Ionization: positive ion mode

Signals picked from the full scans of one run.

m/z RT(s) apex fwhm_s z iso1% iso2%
589.551 950 7.6e1 19 - - -
516.442 950 7.6e1 13 - - -
459.352 950 7.2e1 6 - - -
603.563 950 6.8e1 8 - - -
554.458 950 6.6e1 11 - - -
499.512 950 4.0e1 4 - - -
393.318 950 3.9e1 6 - - -
688.520 950 3.6e1 12 - - -
662.659 950 8.6e1 16 - - -
593.573 950 7.2e1 4 - - -
391.293 950 6.4e1 4 - - -
555.567 950 6.1e1 5 - - -
601.541 950 4.9e1 5 - - -
716.699 950 3.4e1 9 - - -
728.583 950 3.3e1 5 - - -
478.432 951 9.6e1 21 - - -
553.551 951 9.5e1 26 - - -
530.460 951 8.7e1 3 - - -
479.425 951 8.0e1 8 - - -
746.573 951 7.9e1 8 - - -
451.392 951 7.8e1 16 - - -
341.934 951 7.4e1 18 - - -
464.416 951 7.4e1 17 - - -
599.508 951 5.8e1 6 - - -
514.426 951 5.2e1 7 - - -
409.922 951 4.0e1 3 - - -
428.416 951 3.8e1 3 - - -
788.596 951 3.5e1 4 - - -
665.672 951 3.4e1 6 - - -
415.203 951 3.1e1 4 - - -
395.343 951 3.1e1 5 - - -
490.425 951 7.7e1 14 - - -
410.928 951 7.2e1 9 - - -
408.361 951 7.0e1 22 - - -
676.665 951 6.2e1 20 - - -
670.621 951 6.2e1 5 - - -
284.913 951 4.3e1 10 - - -
494.809 951 4.2e1 5 - - -
336.294 951 4.1e1 5 - - -
154.990 951 4.1e1 7 - - -
678.254 951 3.9e1 3 - - -
577.402 951 3.9e1 4 - - -
686.191 951 3.7e1 11 - - -
760.599 951 3.3e1 5 - - -
533.487 952 8.0e1 8 - - -
467.429 952 7.2e1 2 - - -
453.406 952 6.9e1 3 - - -
439.393 952 5.8e1 5 - - -
540.436 952 5.4e1 10 - - -
703.541 952 5.4e1 4 - - -
322.295 952 3.7e1 16 - - -
539.410 952 3.3e1 5 - - -
286.897 952 3.1e1 5 - - -
393.219 952 1.1e2 6 1 30 -
335.280 952 1.1e2 19 - - -
397.210 952 1.0e2 7 - - -
596.611 952 9.6e1 16 - - -
672.537 952 8.2e1 7 - - -
493.449 952 8.1e1 20 - - -
410.923 952 7.7e1 5 - - -
352.197 952 7.4e1 7 - - -
475.399 952 7.2e1 13 - - -
644.611 952 7.2e1 11 - - -
585.484 952 6.7e1 4 - - -
476.416 952 6.3e1 6 - - -
515.123 952 4.5e1 2 - - -
442.424 952 4.3e1 4 - - -
170.985 952 3.9e1 10 - - -
791.595 952 3.8e1 4 - - -
684.211 952 3.3e1 8 - - -
493.153 952 3.0e1 5 - - -
646.628 953 9.8e1 28 - - -
525.521 953 8.6e1 33 - - -
461.378 953 7.7e1 8 - - -
499.394 953 6.6e1 16 - - -
407.925 953 6.1e1 8 - - -
674.659 953 5.9e1 4 - - -
635.632 953 5.8e1 13 - - -
243.887 953 5.2e1 6 - - -
469.351 953 5.0e1 3 - - -
651.648 953 4.8e1 4 - - -
610.190 953 4.4e1 8 - - -
611.637 953 4.2e1 3 - - -
700.678 953 4.2e1 6 - - -
170.988 953 3.7e1 10 - - -
661.510 953 3.6e1 6 - - -
405.921 953 3.2e1 5 - - -
584.500 953 1.0e2 10 - - -
579.566 953 9.6e1 16 - - -
527.429 953 9.2e1 3 - - -
624.639 953 8.3e1 13 - - -
493.456 953 8.1e1 8 - - -
621.604 953 6.6e1 7 - - -
688.674 953 5.4e1 16 - - -
313.237 953 3.9e1 8 - - -
452.413 954 9.6e1 5 - - -
544.480 954 8.2e1 7 - - -
450.398 954 7.1e1 11 - - -
397.335 954 6.2e1 10 - - -
500.416 954 5.7e1 5 - - -
300.903 954 5.5e1 20 - - -
790.586 954 4.9e1 5 - - -
158.967 954 4.4e1 3 - - -
195.123 954 3.3e1 4 - - -
521.478 954 9.2e1 16 - - -
610.623 954 8.7e1 15 - - -
545.457 954 7.4e1 5 - - -
664.665 954 6.7e1 6 - - -
377.310 954 5.8e1 5 - - -
569.482 954 4.7e1 5 - - -
458.466 954 3.1e1 9 - - -
479.435 955 7.5e1 6 - - -
470.467 955 7.5e1 7 - - -
595.596 955 6.8e1 36 - - -
397.205 955 5.9e1 4 - - -
354.290 955 5.4e1 19 - - -
499.503 955 5.1e1 7 - - -
623.633 955 5.0e1 4 - - -
631.604 955 4.8e1 10 - - -
718.717 955 3.1e1 4 - - -
551.534 955 1.1e2 32 - - -
565.542 955 1.1e2 12 - - -
582.598 955 9.9e1 9 - - -
541.544 955 6.1e1 5 - - -
555.569 955 5.8e1 4 - - -
613.542 955 5.2e1 5 - - -
351.277 955 4.0e1 3 - - -
444.355 955 3.2e1 5 - - -
577.547 956 1.0e2 24 - - -
465.408 956 8.4e1 8 - - -
408.358 956 8.3e1 13 - - -
561.519 956 7.7e1 11 - - -
509.485 956 7.7e1 18 - - -
437.370 956 7.5e1 8 - - -
637.643 956 5.7e1 16 - - -
542.569 956 5.4e1 3 - - -
407.341 956 5.1e1 15 - - -
486.387 956 4.9e1 5 - - -
706.717 956 4.6e1 4 - - -
680.697 956 3.8e1 5 - - -
674.497 956 3.6e1 5 - - -
570.611 956 3.1e1 3 - - -
558.493 956 9.2e1 8 - - -
421.349 956 7.0e1 21 - - -
652.668 956 5.7e1 14 - - -
514.537 956 5.2e1 7 - - -
585.511 956 5.0e1 4 - - -
704.696 956 4.2e1 10 - - -
154.994 956 3.7e1 3 - - -
445.322 957 1.1e2 7 - - -
622.623 957 1.1e2 47 - - -
452.406 957 9.8e1 10 - - -
443.338 957 8.5e1 26 - - -
481.442 957 7.9e1 7 - - -
660.646 957 7.7e1 7 - - -
674.650 957 6.9e1 5 - - -
585.493 957 6.9e1 5 - - -
527.536 957 5.1e1 9 - - -
672.649 957 5.0e1 6 - - -
336.299 957 5.0e1 3 - - -
661.641 957 4.6e1 7 - - -
751.514 957 3.2e1 4 - - -
380.326 957 8.1e1 8 - - -
476.415 957 7.2e1 9 - - -
670.585 957 7.2e1 11 - - -
425.368 957 6.4e1 6 - - -
448.374 957 6.2e1 4 - - -
658.622 957 6.0e1 4 - - -
541.434 957 5.2e1 4 - - -
434.363 957 4.9e1 8 - - -
287.892 957 4.1e1 14 - - -
634.625 958 1.1e2 17 - - -
577.540 958 1.1e2 11 - - -
537.518 958 1.0e2 44 - - -
525.510 958 9.6e1 6 - - -
591.560 958 9.4e1 7 - - -
539.535 958 9.3e1 32 - - -
475.402 958 7.9e1 9 - - -
411.360 958 7.8e1 16 - - -
664.678 958 5.9e1 9 - - -
469.448 958 4.4e1 6 - - -
442.441 958 4.2e1 5 - - -
368.312 958 4.1e1 13 - - -
375.270 958 3.4e1 3 - - -
570.599 958 3.2e1 6 - - -
357.262 958 1.0e2 17 - - -
518.465 958 1.0e2 4 - - -
535.498 958 9.6e1 5 - - -
565.550 958 9.6e1 22 - - -
186.976 958 9.1e1 3 - - -
391.287 958 7.9e1 19 - - -
473.364 958 7.8e1 16 - - -
616.456 958 7.7e1 4 - - -
644.614 958 7.6e1 9 - - -
621.615 958 6.9e1 10 - - -
433.348 958 6.5e1 16 - - -
415.300 958 5.7e1 13 - - -
456.447 958 5.7e1 12 - - -
393.319 958 5.7e1 5 - - -
367.311 958 5.5e1 11 - - -
